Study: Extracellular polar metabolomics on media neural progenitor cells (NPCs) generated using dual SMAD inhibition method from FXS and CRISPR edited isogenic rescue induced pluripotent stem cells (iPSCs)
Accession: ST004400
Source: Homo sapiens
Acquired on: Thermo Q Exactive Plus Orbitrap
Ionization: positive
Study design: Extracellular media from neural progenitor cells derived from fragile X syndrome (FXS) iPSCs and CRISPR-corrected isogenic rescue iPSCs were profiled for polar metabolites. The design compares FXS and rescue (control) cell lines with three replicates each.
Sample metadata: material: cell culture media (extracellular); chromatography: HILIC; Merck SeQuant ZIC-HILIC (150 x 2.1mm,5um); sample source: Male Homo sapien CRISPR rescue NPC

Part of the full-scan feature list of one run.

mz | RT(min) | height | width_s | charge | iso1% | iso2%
183.113 | 11.26 | 2.2e5 | 82 | - | - | -
189.160 | 11.26 | 1.6e5 | 38 | - | - | -
147.149 | 11.26 | 5.4e4 | 35 | - | - | -
148.144 | 11.26 | 4.8e4 | 43 | - | - | -
175.090 | 11.26 | 4.1e4 | 9 | - | - | -
200.139 | 11.26 | 4.0e4 | 19 | - | - | -
118.082 | 11.28 | 1.1e5 | 62 | - | - | -
178.086 | 11.28 | 4.8e4 | 30 | - | - | -
184.144 | 11.28 | 4.3e4 | 33 | - | - | -
218.936 | 11.28 | 4.0e4 | 19 | - | - | -
116.090 | 11.28 | 4.0e4 | 14 | - | - | -
313.175 | 11.28 | 3.7e4 | 20 | - | - | -
196.116 | 11.30 | 7.2e4 | 48 | - | - | -
87.056 | 11.30 | 5.4e4 | 123 | - | - | -
122.086 | 11.30 | 4.2e4 | 9 | - | - | -
200.092 | 11.30 | 4.0e4 | 14 | - | - | -
126.128 | 11.30 | 3.6e4 | 42 | - | - | -
206.102 | 11.30 | 3.3e4 | 12 | - | - | -
176.139 | 11.33 | 6.9e4 | 75 | - | - | -
166.134 | 11.33 | 6.6e4 | 78 | - | - | -
115.095 | 11.33 | 4.4e4 | 10 | - | - | -
144.927 | 11.33 | 3.9e4 | 29 | - | - | -
159.092 | 11.35 | 6.7e4 | 81 | - | - | -
116.118 | 11.35 | 5.9e4 | 10 | - | - | -
132.089 | 11.35 | 5.2e4 | 77 | - | - | -
128.107 | 11.35 | 4.7e4 | 65 | - | - | -
163.144 | 11.35 | 4.4e4 | 79 | - | - | -
197.008 | 11.35 | 4.2e4 | 74 | - | - | -
279.101 | 11.35 | 3.5e4 | 23 | - | - | -
150.095 | 11.35 | 3.4e4 | 7 | - | - | -
185.128 | 11.38 | 5.7e4 | 110 | - | - | -
101.116 | 11.38 | 4.3e4 | 38 | - | - | -
316.189 | 11.40 | 4.2e4 | 26 | - | - | -
112.039 | 11.40 | 4.0e4 | 29 | - | - | -
95.086 | 11.40 | 3.9e4 | 17 | - | - | -
131.085 | 11.42 | 3.3e5 | 249 | - | - | -
261.087 | 11.42 | 6.3e4 | 52 | - | - | -
240.109 | 11.42 | 5.2e4 | 27 | - | - | -
179.081 | 11.42 | 5.2e4 | 118 | - | - | -
106.109 | 11.42 | 4.2e4 | 14 | - | - | -
100.040 | 11.42 | 3.5e4 | 10 | - | - | -
195.133 | 11.45 | 4.1e4 | 9 | - | - | -
172.169 | 11.45 | 3.5e4 | 16 | - | - | -
133.097 | 11.47 | 2.4e5 | 32 | - | - | -
142.122 | 11.47 | 6.8e4 | 104 | - | - | -
158.117 | 11.47 | 6.0e4 | 118 | - | - | -
126.066 | 11.47 | 3.7e4 | 35 | - | - | -
132.113 | 11.47 | 2.9e4 | 7 | - | - | -
142.948 | 11.50 | 7.6e4 | 84 | - | - | -
304.186 | 11.50 | 5.5e4 | 81 | - | - | -
155.982 | 11.50 | 3.6e4 | 6 | - | - | -
161.071 | 11.50 | 3.3e4 | 10 | - | - | -
122.006 | 11.52 | 6.4e4 | 88 | - | - | -
208.133 | 11.52 | 4.7e4 | 107 | - | - | -
259.950 | 11.52 | 3.5e4 | 29 | - | - | -
215.139 | 11.52 | 3.0e4 | 9 | - | - | -
208.108 | 11.54 | 4.4e4 | 32 | - | - | -
116.090 | 11.54 | 3.4e4 | 9 | - | - | -
167.093 | 11.54 | 3.3e4 | 12 | - | - | -
278.987 | 11.59 | 4.2e4 | 27 | - | - | -
127.106 | 11.59 | 3.9e4 | 32 | - | - | -
143.048 | 11.59 | 2.8e4 | 10 | - | - | -
210.133 | 11.62 | 4.8e4 | 16 | - | - | -
196.144 | 11.62 | 3.5e4 | 10 | - | - | -
156.042 | 11.64 | 3.4e5 | 105 | - | - | -
150.077 | 11.64 | 1.5e5 | 91 | - | - | -
140.070 | 11.64 | 8.0e4 | 64 | - | - | -
232.040 | 11.64 | 6.0e4 | 39 | - | - | -
218.936 | 11.64 | 4.9e4 | 48 | - | - | -
87.044 | 11.64 | 4.4e4 | 30 | - | - | -
178.072 | 11.64 | 4.1e4 | 58 | - | - | -
164.070 | 11.64 | 4.0e4 | 26 | - | - | -
127.050 | 11.64 | 3.8e4 | 30 | - | - | -
324.216 | 11.64 | 3.2e4 | 10 | - | - | -
71.061 | 11.66 | 4.7e4 | 10 | - | - | -
269.211 | 11.66 | 3.8e4 | 55 | - | - | -
173.201 | 11.66 | 3.6e4 | 6 | - | - | -
115.095 | 11.66 | 3.6e4 | 10 | - | - | -
193.122 | 11.66 | 3.4e4 | 19 | - | - | -
88.073 | 11.69 | 1.1e5 | 52 | - | - | -
116.126 | 11.69 | 5.5e4 | 77 | - | - | -
144.927 | 11.69 | 3.7e4 | 13 | - | - | -
475.956 | 11.69 | 3.4e4 | 22 | - | - | -
212.084 | 11.71 | 3.7e4 | 36 | - | - | -
381.079 | 11.74 | 7.9e4 | 17 | - | - | -
189.134 | 11.74 | 4.5e4 | 13 | - | - | -
130.134 | 11.74 | 4.0e4 | 22 | - | - | -
334.960 | 11.74 | 2.8e4 | 9 | - | - | -
487.890 | 11.76 | 4.8e4 | 19 | - | - | -
175.108 | 11.76 | 4.2e4 | 12 | - | - | -
161.071 | 11.76 | 3.8e4 | 33 | - | - | -
365.105 | 11.79 | 1.3e5 | 9 | - | - | -
192.102 | 11.79 | 3.8e4 | 22 | - | - | -
91.055 | 11.81 | 1.2e5 | 95 | - | - | -
71.069 | 11.81 | 5.4e4 | 58 | - | - | -
122.096 | 11.81 | 4.6e4 | 71 | - | - | -
137.107 | 11.81 | 3.7e4 | 36 | - | - | -
149.096 | 11.81 | 3.7e4 | 14 | - | - | -
105.066 | 11.81 | 3.5e4 | 6 | - | - | -
203.006 | 11.83 | 7.9e4 | 82 | - | - | -
221.017 | 11.83 | 5.1e4 | 51 | - | - | -
155.982 | 11.83 | 4.0e4 | 20 | - | - | -
100.040 | 11.83 | 3.7e4 | 9 | - | - | -
200.092 | 11.83 | 3.4e4 | 10 | - | - | -
274.994 | 11.86 | 3.8e4 | 55 | - | - | -
157.028 | 11.86 | 3.7e4 | 23 | - | - | -
308.090 | 11.86 | 3.6e4 | 9 | - | - | -
257.113 | 11.86 | 3.5e4 | 33 | - | - | -
118.092 | 11.88 | 4.0e4 | 26 | - | - | -
375.937 | 11.91 | 8.1e4 | 74 | - | - | -
310.114 | 11.91 | 6.2e4 | 149 | - | - | -
128.143 | 11.91 | 4.7e4 | 58 | - | - | -
122.077 | 11.91 | 4.6e4 | 45 | - | - | -
122.060 | 11.91 | 4.4e4 | 13 | - | - | -
115.050 | 11.91 | 2.9e4 | 12 | - | - | -
182.023 | 11.93 | 4.9e4 | 136 | - | - | -
206.067 | 11.93 | 4.2e4 | 41 | - | - | -
172.169 | 11.93 | 3.6e4 | 17 | - | - | -
316.189 | 11.93 | 3.2e4 | 13 | - | - | -
208.165 | 11.95 | 4.9e4 | 41 | - | - | -
215.157 | 11.95 | 4.5e4 | 53 | - | - | -
128.953 | 11.98 | 2.4e5 | 81 | - | - | -
452.880 | 12.00 | 9.5e4 | 80 | - | - | -
137.984 | 12.00 | 6.3e4 | 94 | - | - | -
83.086 | 12.00 | 4.8e4 | 22 | - | - | -
75.094 | 12.00 | 4.3e4 | 19 | - | - | -
202.921 | 12.00 | 4.3e4 | 13 | - | - | -
88.080 | 12.00 | 4.2e4 | 22 | - | - | -
383.217 | 12.03 | 5.4e4 | 27 | - | - | -
192.170 | 12.03 | 5.2e4 | 19 | - | - | -
140.959 | 12.03 | 4.3e4 | 23 | - | - | -
133.101 | 12.03 | 4.2e4 | 51 | - | - | -
160.116 | 12.05 | 3.7e4 | 26 | - | - | -
150.055 | 12.05 | 3.6e4 | 40 | - | - | -
201.160 | 12.05 | 3.4e4 | 17 | - | - | -
136.950 | 12.05 | 2.9e4 | 20 | - | - | -
70.066 | 12.07 | 5.2e5 | 26 | - | - | -
118.082 | 12.07 | 8.6e4 | 14 | - | - | -
142.050 | 12.07 | 6.0e4 | 164 | - | - | -
117.066 | 12.07 | 4.6e4 | 23 | - | - | -
164.930 | 12.07 | 4.3e4 | 19 | - | - | -
168.138 | 12.07 | 4.0e4 | 42 | - | - | -
268.089 | 12.07 | 3.0e4 | 13 | - | - | -
204.123 | 12.10 | 5.5e4 | 13 | - | - | -
154.053 | 12.10 | 4.9e4 | 16 | - | - | -
71.061 | 12.10 | 4.7e4 | 26 | - | - | -
259.950 | 12.10 | 3.9e4 | 29 | - | - | -
174.149 | 12.10 | 3.4e4 | 16 | - | - | -
220.925 | 12.12 | 1.0e5 | 82 | - | - | -
97.040 | 12.12 | 5.3e4 | 26 | - | - | -
135.092 | 12.12 | 3.7e4 | 12 | - | - | -
140.021 | 12.12 | 3.4e4 | 16 | - | - | -
272.185 | 12.12 | 3.4e4 | 38 | - | - | -
163.075 | 12.12 | 3.4e4 | 12 | - | - | -
96.958 | 12.15 | 5.1e4 | 82 | - | - | -
123.051 | 12.15 | 3.7e4 | 12 | - | - | -
117.139 | 12.17 | 3.5e4 | 13 | - | - | -
147.149 | 12.17 | 3.3e4 | 41 | - | - | -
122.060 | 12.17 | 3.0e4 | 7 | - | - | -
208.108 | 12.17 | 2.9e4 | 12 | - | - | -
311.944 | 12.20 | 9.6e4 | 85 | - | - | -
200.092 | 12.20 | 3.9e4 | 17 | - | - | -
150.026 | 12.20 | 3.5e4 | 16 | - | - | -
118.082 | 12.22 | 7.9e4 | 92 | - | - | -
351.937 | 12.22 | 6.5e4 | 74 | - | - | -
218.984 | 12.22 | 6.4e4 | 82 | - | - | -
335.944 | 12.22 | 4.2e4 | 61 | - | - | -
212.084 | 12.22 | 3.7e4 | 9 | - | - | -
298.902 | 12.22 | 3.1e4 | 10 | - | - | -
170.117 | 12.22 | 2.8e4 | 9 | - | - | -
118.083 | 12.24 | 7.4e4 | 13 | - | - | -
106.109 | 12.24 | 3.7e4 | 23 | - | - | -
200.139 | 12.24 | 2.9e4 | 25 | - | - | -
232.040 | 12.27 | 8.1e4 | 17 | - | - | -
130.134 | 12.27 | 3.5e4 | 10 | - | - | -
91.054 | 12.29 | 9.7e4 | 13 | - | - | -
172.133 | 12.29 | 4.9e4 | 54 | - | - | -
133.133 | 12.29 | 3.7e4 | 25 | - | - | -
178.086 | 12.29 | 3.6e4 | 30 | - | - | -
257.113 | 12.29 | 3.0e4 | 10 | - | - | -
195.087 | 12.32 | 3.7e4 | 14 | - | - | -
175.090 | 12.32 | 3.2e4 | 23 | - | - | -
154.072 | 12.34 | 3.7e4 | 10 | - | - | -
97.029 | 12.34 | 3.6e4 | 10 | - | - | -
231.069 | 12.36 | 6.7e4 | 33 | - | - | -
273.142 | 12.39 | 1.2e5 | 20 | - | - | -
91.054 | 12.39 | 1.0e5 | 7 | - | - | -
209.074 | 12.39 | 8.6e4 | 33 | - | - | -
358.218 | 12.39 | 7.3e4 | 30 | - | - | -
133.101 | 12.39 | 3.8e4 | 9 | - | - | -
234.133 | 12.41 | 4.6e5 | 19 | 1 | 14 | -
198.112 | 12.41 | 2.7e5 | 19 | - | - | -
481.016 | 12.41 | 9.5e4 | 26 | - | - | -
136.097 | 12.41 | 7.3e4 | 146 | - | - | -
128.090 | 12.41 | 5.6e4 | 123 | - | - | -
267.058 | 12.41 | 4.8e4 | 25 | - | - | -
252.157 | 12.44 | 9.7e4 | 19 | - | - | -
212.105 | 12.44 | 8.4e4 | 36 | - | - | -
269.190 | 12.44 | 5.7e4 | 29 | - | - | -
150.091 | 12.44 | 5.6e4 | 48 | - | - | -
147.168 | 12.44 | 5.0e4 | 14 | - | - | -
215.139 | 12.46 | 3.7e5 | 17 | - | - | -
210.108 | 12.46 | 1.7e5 | 27 | - | - | -
359.163 | 12.46 | 1.2e5 | 17 | - | - | -
130.081 | 12.46 | 1.0e5 | 7 | - | - | -
225.144 | 12.46 | 5.9e4 | 35 | - | - | -
147.055 | 12.46 | 5.4e4 | 16 | - | - | -
115.095 | 12.46 | 5.2e4 | 52 | - | - | -
147.092 | 12.46 | 3.8e4 | 22 | - | - | -
190.155 | 12.46 | 3.5e4 | 20 | - | - | -
234.077 | 12.48 | 4.7e5 | 32 | - | - | -
298.197 | 12.48 | 2.1e5 | 36 | - | - | -
101.108 | 12.48 | 1.6e5 | 26 | - | - | -
413.164 | 12.48 | 1.4e5 | 17 | - | - | -
238.176 | 12.48 | 1.3e5 | 40 | - | - | -
337.169 | 12.48 | 1.3e5 | 22 | - | - | -
173.128 | 12.48 | 1.0e5 | 42 | - | - | -
267.112 | 12.48 | 8.8e4 | 32 | - | - | -
216.123 | 12.48 | 8.7e4 | 22 | - | - | -
140.070 | 12.48 | 8.0e4 | 45 | - | - | -
231.181 | 12.48 | 7.9e4 | 37 | - | - | -
385.028 | 12.48 | 6.7e4 | 26 | - | - | -
217.166 | 12.48 | 5.5e4 | 32 | - | - | -
240.180 | 12.48 | 4.4e4 | 58 | - | - | -
163.144 | 12.48 | 3.9e4 | 32 | - | - | -
147.068 | 12.48 | 3.9e4 | 13 | - | - | -
146.165 | 12.51 | 4.6e5 | 136 | - | - | -
280.186 | 12.51 | 4.0e5 | 27 | 1 | 15 | -
358.200 | 12.51 | 3.3e5 | 13 | 1 | 15 | -
315.187 | 12.51 | 2.4e5 | 19 | - | - | -
462.247 | 12.51 | 2.3e5 | 13 | - | - | -
312.212 | 12.51 | 2.1e5 | 79 | - | - | -
112.076 | 12.51 | 2.0e5 | 22 | - | - | -
179.154 | 12.51 | 1.2e5 | 26 | - | - | -
250.176 | 12.51 | 1.0e5 | 25 | - | - | -
246.133 | 12.51 | 7.3e4 | 14 | - | - | -
204.087 | 12.51 | 7.3e4 | 180 | - | - | -
239.160 | 12.51 | 7.3e4 | 155 | - | - | -
326.228 | 12.51 | 7.0e4 | 29 | - | - | -
211.144 | 12.51 | 7.0e4 | 33 | - | - | -
459.301 | 12.51 | 6.8e4 | 25 | - | - | -
213.171 | 12.51 | 6.2e4 | 27 | - | - | -
142.134 | 12.51 | 5.9e4 | 97 | - | - | -
175.086 | 12.51 | 5.4e4 | 13 | - | - | -
202.107 | 12.51 | 4.7e4 | 157 | - | - | -
169.094 | 12.53 | 4.4e5 | 17 | - | - | -
126.103 | 12.53 | 3.6e5 | 22 | - | - | -
282.202 | 12.53 | 1.7e5 | 152 | - | - | -
183.080 | 12.53 | 1.1e5 | 116 | - | - | -
293.218 | 12.53 | 9.2e4 | 14 | - | - | -
435.146 | 12.53 | 8.6e4 | 12 | - | - | -
225.090 | 12.53 | 7.1e4 | 19 | - | - | -
112.039 | 12.53 | 5.2e4 | 45 | - | - | -
306.217 | 12.53 | 5.1e4 | 9 | - | - | -
257.005 | 12.53 | 5.1e4 | 9 | - | - | -
278.247 | 12.53 | 4.5e4 | 36 | - | - | -
164.070 | 12.53 | 4.0e4 | 10 | - | - | -
250.051 | 12.56 | 3.8e5 | 32 | - | - | -
226.086 | 12.56 | 1.9e5 | 29 | - | - | -
331.165 | 12.56 | 1.6e5 | 20 | - | - | -
188.139 | 12.56 | 7.8e4 | 23 | - | - | -
477.270 | 12.56 | 7.0e4 | 16 | - | - | -
221.017 | 12.56 | 6.5e4 | 36 | - | - | -
225.052 | 12.56 | 5.6e4 | 25 | - | - | -
285.069 | 12.56 | 5.5e4 | 27 | - | - | -
328.207 | 12.56 | 5.4e4 | 22 | - | - | -
255.133 | 12.56 | 4.6e4 | 16 | - | - | -
266.207 | 12.56 | 4.5e4 | 20 | - | - | -
240.142 | 12.56 | 3.8e4 | 9 | - | - | -
70.066 | 12.58 | 5.0e5 | 14 | - | - | -
147.119 | 12.58 | 2.1e5 | 13 | - | - | -
363.046 | 12.58 | 1.9e5 | 30 | - | - | -
82.066 | 12.58 | 1.3e5 | 29 | - | - | -
130.081 | 12.58 | 1.2e5 | 10 | - | - | -
353.146 | 12.58 | 9.6e4 | 25 | - | - | -
251.135 | 12.58 | 8.8e4 | 23 | - | - | -
142.105 | 12.58 | 6.9e4 | 68 | - | - | -
180.044 | 12.58 | 5.0e4 | 22 | - | - | -
195.133 | 12.58 | 5.0e4 | 72 | - | - | -
179.139 | 12.58 | 4.1e4 | 13 | - | - | -
316.189 | 12.60 | 1.2e5 | 19 | - | - | -
255.155 | 12.60 | 9.5e4 | 29 | - | - | -
383.217 | 12.60 | 5.9e4 | 20 | - | - | -
101.060 | 12.60 | 5.8e4 | 166 | - | - | -
137.071 | 12.63 | 2.3e5 | 55 | - | - | -
277.061 | 12.63 | 1.1e5 | 26 | - | - | -
130.106 | 12.63 | 9.4e4 | 29 | - | - | -
261.087 | 12.63 | 6.5e4 | 13 | - | - | -
232.040 | 12.63 | 5.6e4 | 10 | - | - | -
172.112 | 12.63 | 5.3e4 | 144 | - | - | -
168.102 | 12.63 | 5.1e4 | 27 | - | - | -
97.040 | 12.63 | 4.9e4 | 35 | - | - | -
148.087 | 12.63 | 4.2e4 | 7 | - | - | -
192.102 | 12.65 | 1.5e5 | 42 | - | - | -
103.123 | 12.65 | 8.1e4 | 53 | - | - | -
198.079 | 12.65 | 5.3e4 | 9 | - | - | -
156.102 | 12.65 | 5.1e4 | 104 | - | - | -
172.169 | 12.65 | 3.8e4 | 14 | - | - | -
225.123 | 12.68 | 5.5e4 | 36 | - | - | -
178.072 | 12.68 | 5.2e4 | 16 | - | - | -
163.123 | 12.68 | 3.5e4 | 14 | - | - | -
142.122 | 12.70 | 5.0e4 | 26 | - | - | -
269.211 | 12.70 | 3.8e4 | 12 | - | - | -
137.984 | 12.72 | 3.8e4 | 14 | - | - | -
129.074 | 12.75 | 6.9e4 | 37 | - | - | -
74.099 | 12.75 | 5.6e4 | 6 | - | - | -
185.128 | 12.75 | 5.5e4 | 49 | - | - | -
126.066 | 12.75 | 4.8e4 | 14 | - | - | -
147.168 | 12.75 | 4.6e4 | 84 | - | - | -
75.058 | 12.75 | 4.2e4 | 13 | - | - | -
83.086 | 12.77 | 5.1e4 | 88 | - | - | -
360.149 | 12.77 | 3.8e4 | 10 | - | - | -
124.112 | 12.80 | 4.4e4 | 17 | - | - | -
192.098 | 12.80 | 3.6e4 | 9 | - | - | -
117.139 | 12.80 | 3.2e4 | 10 | - | - | -
89.060 | 12.82 | 6.0e4 | 20 | - | - | -
452.880 | 12.82 | 5.6e4 | 19 | - | - | -
192.138 | 12.82 | 3.6e4 | 22 | - | - | -
123.059 | 12.82 | 3.3e4 | 9 | - | - | -
163.086 | 12.84 | 5.5e4 | 65 | - | - | -
257.113 | 12.84 | 4.7e4 | 23 | - | - | -
118.082 | 12.87 | 8.4e4 | 39 | - | - | -
172.133 | 12.87 | 6.2e4 | 16 | - | - | -
136.097 | 12.87 | 5.3e4 | 29 | - | - | -
221.074 | 12.87 | 3.5e4 | 12 | - | - | -
126.102 | 12.89 | 2.8e5 | 10 | - | - | -
105.110 | 12.89 | 4.7e4 | 19 | - | - | -
148.144 | 12.89 | 4.7e4 | 40 | - | - | -
122.006 | 12.89 | 3.3e4 | 13 | - | - | -
215.102 | 12.92 | 6.3e4 | 79 | - | - | -
154.072 | 12.92 | 4.4e4 | 16 | - | - | -
171.138 | 12.92 | 4.4e4 | 9 | - | - | -
178.126 | 12.92 | 4.1e4 | 17 | - | - | -
247.176 | 12.94 | 1.3e5 | 7 | - | - | -
180.074 | 12.94 | 9.4e4 | 22 | - | - | -
509.022 | 12.94 | 8.2e4 | 35 | - | - | -
97.029 | 12.94 | 4.5e4 | 16 | - | - | -
164.107 | 12.94 | 4.4e4 | 49 | - | - | -
175.106 | 12.96 | 2.2e5 | 27 | - | - | -
292.186 | 12.96 | 2.1e5 | 65 | - | - | -
111.044 | 12.96 | 1.4e5 | 98 | - | - | -
103.087 | 12.96 | 5.9e4 | 45 | - | - | -
326.228 | 12.96 | 4.5e4 | 16 | - | - | -
175.129 | 12.99 | 4.4e5 | 23 | - | - | -
371.199 | 12.99 | 1.4e5 | 17 | - | - | -
198.104 | 12.99 | 1.1e5 | 26 | - | - | -
91.054 | 12.99 | 1.1e5 | 23 | - | - | -
523.342 | 12.99 | 9.8e4 | 14 | - | - | -
387.177 | 12.99 | 8.5e4 | 19 | - | - | -
213.171 | 12.99 | 6.7e4 | 30 | - | - | -
415.176 | 12.99 | 6.3e4 | 9 | - | - | -
268.111 | 12.99 | 5.4e4 | 20 | - | - | -
150.055 | 12.99 | 4.9e4 | 19 | - | - | -
100.112 | 13.01 | 4.9e5 | 156 | - | - | -
157.108 | 13.01 | 4.1e5 | 26 | - | - | -
171.153 | 13.01 | 5.4e4 | 10 | - | - | -
439.276 | 13.01 | 5.2e4 | 17 | - | - | -
180.113 | 13.01 | 5.0e4 | 23 | - | - | -
164.070 | 13.01 | 4.6e4 | 33 | - | - | -
113.060 | 13.01 | 3.9e4 | 19 | - | - | -
238.114 | 13.04 | 2.5e5 | 30 | - | - | -
126.102 | 13.04 | 2.1e5 | 13 | - | - | -
292.197 | 13.04 | 2.1e5 | 16 | - | - | -
179.090 | 13.04 | 2.0e5 | 26 | - | - | -
545.324 | 13.04 | 9.4e4 | 10 | - | - | -
203.223 | 13.04 | 8.2e4 | 50 | - | - | -
180.138 | 13.04 | 6.1e4 | 188 | - | - | -
206.066 | 13.04 | 5.2e4 | 27 | - | - | -
128.143 | 13.04 | 5.0e4 | 9 | - | - | -
150.091 | 13.04 | 4.7e4 | 13 | - | - | -
191.186 | 13.06 | 2.4e5 | 76 | - | - | -
254.092 | 13.06 | 2.3e5 | 29 | - | - | -
393.194 | 13.06 | 1.7e5 | 22 | - | - | -
253.096 | 13.06 | 1.3e5 | 33 | - | - | -
565.164 | 13.06 | 8.8e4 | 17 | - | - | -
561.288 | 13.06 | 7.7e4 | 11 | - | - | -
179.117 | 13.06 | 7.2e4 | 22 | - | - | -
567.306 | 13.06 | 6.8e4 | 13 | - | - | -
393.181 | 13.06 | 5.9e4 | 22 | - | - | -
179.081 | 13.06 | 5.3e4 | 26 | - | - | -
221.074 | 13.06 | 5.3e4 | 19 | - | - | -
178.035 | 13.06 | 5.0e4 | 26 | - | - | -
213.094 | 13.06 | 4.7e4 | 56 | - | - | -
114.104 | 13.06 | 4.2e4 | 13 | - | - | -
175.095 | 13.08 | 2.7e5 | 10 | - | - | -
175.143 | 13.08 | 2.1e5 | 16 | - | - | -
91.054 | 13.08 | 1.2e5 | 9 | - | - | -
186.076 | 13.08 | 5.7e4 | 29 | - | - | -
215.157 | 13.08 | 4.8e4 | 36 | - | - | -
145.049 | 13.08 | 4.5e4 | 9 | - | - | -
112.039 | 13.08 | 4.0e4 | 19 | - | - | -
213.074 | 13.11 | 7.3e4 | 32 | - | - | -
391.052 | 13.13 | 1.8e5 | 30 | - | - | -
175.194 | 13.13 | 1.3e5 | 17 | - | - | -
194.092 | 13.13 | 5.8e4 | 146 | - | - | -
87.056 | 13.13 | 5.2e4 | 130 | - | - | -
173.176 | 13.13 | 5.1e4 | 9 | - | - | -
206.102 | 13.13 | 4.4e4 | 19 | - | - | -
149.096 | 13.13 | 3.6e4 | 12 | - | - | -
219.082 | 13.16 | 3.7e5 | 32 | - | - | -
